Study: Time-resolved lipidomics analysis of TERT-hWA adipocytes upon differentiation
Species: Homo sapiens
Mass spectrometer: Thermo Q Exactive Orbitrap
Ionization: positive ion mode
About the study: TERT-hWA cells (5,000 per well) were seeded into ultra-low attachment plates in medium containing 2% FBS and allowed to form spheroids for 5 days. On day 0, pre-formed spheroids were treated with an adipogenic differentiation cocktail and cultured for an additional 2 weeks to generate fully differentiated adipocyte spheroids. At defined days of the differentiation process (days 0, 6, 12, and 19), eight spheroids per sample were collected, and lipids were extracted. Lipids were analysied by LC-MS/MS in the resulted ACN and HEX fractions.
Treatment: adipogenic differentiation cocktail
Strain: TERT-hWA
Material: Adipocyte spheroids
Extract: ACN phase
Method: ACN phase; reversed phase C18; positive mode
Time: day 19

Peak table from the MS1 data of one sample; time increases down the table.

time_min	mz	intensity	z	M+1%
28.73	269.0747	5.0e4	-	-
28.78	281.1654	1.3e5	-	-
28.78	400.2491	4.4e4	-	-
28.82	428.1995	1.4e5	-	-
28.82	495.8346	7.5e4	-	-
28.82	301.9885	6.9e4	-	-
28.82	601.4723	6.4e4	-	-
28.82	286.1654	5.7e4	-	-
28.87	414.3135	1.6e5	-	-
28.87	344.1049	1.2e5	-	-
28.87	464.2936	7.9e4	-	-
28.87	311.2948	7.1e4	-	-
28.87	290.9526	6.7e4	-	-
28.87	563.8225	5.8e4	-	-
28.87	290.2773	5.8e4	-	-
28.87	257.2114	5.4e4	-	-
28.87	299.1852	4.4e4	-	-
28.91	400.2976	7.6e4	-	-
28.91	268.1992	5.7e4	-	-
28.91	410.9405	5.1e4	-	-
28.95	380.2800	1.4e5	-	-
28.95	319.2846	7.1e4	-	-
28.95	498.4008	6.8e4	-	-
28.95	524.3961	5.4e4	-	-
28.95	833.2419	4.7e4	-	-
29.00	348.2022	7.0e4	-	-
29.00	284.2224	5.3e4	-	-
29.04	455.3140	6.3e4	-	-
29.09	311.2206	7.4e4	-	-
29.09	585.4502	6.3e4	-	-
29.09	651.8673	5.7e4	-	-
29.09	278.1602	5.3e4	-	-
29.13	252.9976	1.6e5	-	-
29.13	355.1734	7.7e4	-	-
29.13	405.2638	5.6e4	-	-
29.13	369.2975	5.4e4	-	-
29.13	688.5216	5.3e4	-	-
29.17	320.2436	7.6e4	-	-
29.17	425.9071	7.3e4	-	-
29.17	341.2674	5.9e4	-	-
29.22	288.1808	1.2e5	-	-
29.22	301.9008	1.1e5	-	-
29.22	338.2323	9.1e4	-	-
29.22	427.8472	8.4e4	-	-
29.22	305.2456	5.9e4	-	-
29.22	305.1722	5.8e4	-	-
29.22	389.1125	5.6e4	-	-
29.22	328.2485	5.5e4	-	-
29.22	263.1637	5.2e4	-	-
29.22	374.0637	5.2e4	-	-
29.26	338.2692	1.3e5	-	-
29.26	255.1959	1.2e5	-	-
29.26	332.0059	1.1e5	-	-
29.26	357.9194	7.8e4	-	-
29.26	267.2687	5.2e4	-	-
29.31	468.8157	6.9e4	-	-
29.31	371.1015	5.8e4	-	-
29.31	588.5530	5.3e4	-	-
29.31	709.8259	5.2e4	-	-
29.31	439.8725	4.6e4	-	-
29.31	334.3318	4.4e4	-	-
29.35	644.4955	1.1e5	-	-
29.35	292.1759	5.2e4	-	-
29.35	300.1138	4.5e4	-	-
29.40	571.4620	1.2e5	-	-
29.40	538.1464	7.0e4	-	-
29.40	399.2500	6.9e4	-	-
29.40	427.2461	4.8e4	-	-
29.44	251.2007	1.3e5	-	-
29.44	554.1768	1.2e5	-	-
29.44	469.3937	1.1e5	-	-
29.44	389.3465	7.7e4	-	-
29.44	399.2004	7.5e4	-	-
29.44	463.1318	7.3e4	-	-
29.44	702.5371	7.3e4	-	-
29.44	400.8849	5.9e4	-	-
29.44	304.2126	5.6e4	-	-
29.49	283.1157	1.2e5	-	-
29.49	402.8249	7.8e4	-	-
29.49	309.2839	6.9e4	-	-
29.49	285.2062	4.5e4	-	-
29.53	253.1802	1.7e5	-	-
29.53	346.0321	5.4e4	-	-
29.53	273.1391	5.3e4	-	-
29.53	344.2068	4.6e4	-	-
29.58	493.4455	5.1e4	-	-
29.62	313.1624	1.7e5	-	-
29.62	483.4096	1.7e5	-	-
29.62	268.2123	1.1e5	-	-
29.62	253.1207	6.3e4	-	-
29.62	300.2170	5.5e4	-	-
29.62	568.3253	5.3e4	-	-
29.66	357.2040	6.0e4	-	-
29.66	281.2109	5.5e4	-	-
29.71	278.1318	9.0e4	-	-
29.71	585.4767	5.3e4	-	-
29.71	493.8947	5.0e4	-	-
29.75	398.8881	1.7e5	-	-
29.75	557.4462	7.9e4	-	-
29.75	267.2688	6.4e4	-	-
29.80	325.1628	1.3e5	-	-
29.80	305.2526	1.2e5	-	-
29.80	276.2619	5.2e4	-	-
29.80	374.0636	4.9e4	-	-
29.84	287.9619	1.0e5	-	-
29.84	283.1756	6.3e4	-	-
29.84	334.2953	5.9e4	-	-
29.84	415.3167	5.3e4	-	-
29.84	386.9190	5.1e4	-	-
29.89	283.1903	8.4e4	-	-
29.89	268.1993	5.8e4	-	-
29.89	286.1653	4.6e4	-	-
29.93	439.3831	1.6e5	-	-
29.93	429.2618	1.3e5	-	-
29.93	293.1364	8.2e4	-	-
29.93	264.9102	6.0e4	-	-
29.93	291.1569	6.0e4	-	-
29.93	290.9527	5.9e4	-	-
29.93	604.7911	5.5e4	-	-
29.93	330.2641	5.3e4	-	-
29.93	369.2976	4.9e4	-	-
29.97	274.1887	8.1e4	-	-
29.97	441.2108	7.4e4	-	-
29.97	524.8349	6.2e4	-	-
29.97	410.9405	5.9e4	-	-
29.97	560.5219	5.3e4	-	-
29.97	269.0747	5.2e4	-	-
30.02	369.8883	1.5e5	-	-
30.02	455.3141	6.6e4	-	-
30.02	563.8224	5.5e4	-	-
30.02	371.8852	5.4e4	-	-
30.02	300.1138	5.3e4	-	-
30.06	628.5004	1.1e5	-	-
30.06	538.8007	6.5e4	-	-
30.11	265.1050	7.2e4	-	-
30.11	367.2103	5.9e4	-	-
30.11	439.8726	5.6e4	-	-
30.11	347.8905	5.5e4	-	-
30.11	477.3335	5.2e4	-	-
30.11	586.4539	4.4e4	-	-
30.15	395.3567	1.2e5	-	-
30.15	672.5264	6.6e4	-	-
30.15	289.1777	5.9e4	-	-
30.20	314.1964	1.4e5	-	-
30.20	337.2352	8.9e4	-	-
30.20	300.1811	6.2e4	-	-
30.20	628.1942	6.0e4	-	-
30.20	353.1940	6.0e4	-	-
30.24	307.1521	5.6e4	-	-
30.24	278.1603	5.5e4	-	-
30.24	555.1774	4.8e4	-	-
30.24	258.2069	4.6e4	-	-
30.24	429.8441	4.5e4	-	-
30.28	422.2904	8.9e4	-	-
30.28	330.1913	5.7e4	-	-
30.33	305.2456	6.9e4	-	-
30.33	524.3961	5.0e4	-	-
30.33	493.4452	4.7e4	-	-
30.33	302.1597	4.5e4	-	-
30.37	309.1314	1.1e5	-	-
30.37	388.2548	8.6e4	-	-
30.37	307.3042	5.7e4	-	-
30.37	323.1825	5.5e4	-	-
30.37	344.0352	5.0e4	-	-
30.42	384.2082	1.5e5	-	-
30.42	534.8635	1.2e5	-	-
30.42	497.3982	7.5e4	-	-
30.42	316.2122	6.1e4	-	-
30.46	274.8818	1.2e5	-	-
30.46	309.1678	1.0e5	-	-
30.46	276.2175	6.7e4	-	-
30.46	524.8350	5.6e4	-	-
30.46	365.1938	5.2e4	-	-
30.50	271.1532	1.0e5	-	-
30.50	306.1914	9.7e4	-	-
30.50	602.8508	9.6e4	-	-
30.50	315.1500	8.5e4	-	-
30.50	665.4614	6.0e4	-	-
30.50	353.2304	5.8e4	-	-
30.50	258.2070	5.3e4	-	-
30.50	408.3325	4.5e4	-	-
30.55	357.2039	5.5e4	-	-
30.55	387.1361	5.3e4	-	-
30.55	256.1625	5.2e4	-	-
30.59	303.9853	7.3e4	-	-
30.59	563.8226	5.5e4	-	-
30.64	402.3583	6.2e4	-	-
30.64	429.3197	5.8e4	-	-
30.64	281.2108	5.5e4	-	-
30.64	330.2642	5.0e4	-	-
30.73	462.1472	7.7e4	-	-
30.73	372.0664	5.5e4	-	-
30.73	374.0635	5.4e4	-	-
30.77	527.4358	1.4e5	-	-
30.77	470.2465	1.0e5	-	-
30.77	439.8724	6.9e4	-	-
30.77	351.1783	6.8e4	-	-
30.81	335.1749	8.5e4	-	-
30.81	346.0322	6.6e4	-	-
30.81	325.2926	5.1e4	-	-
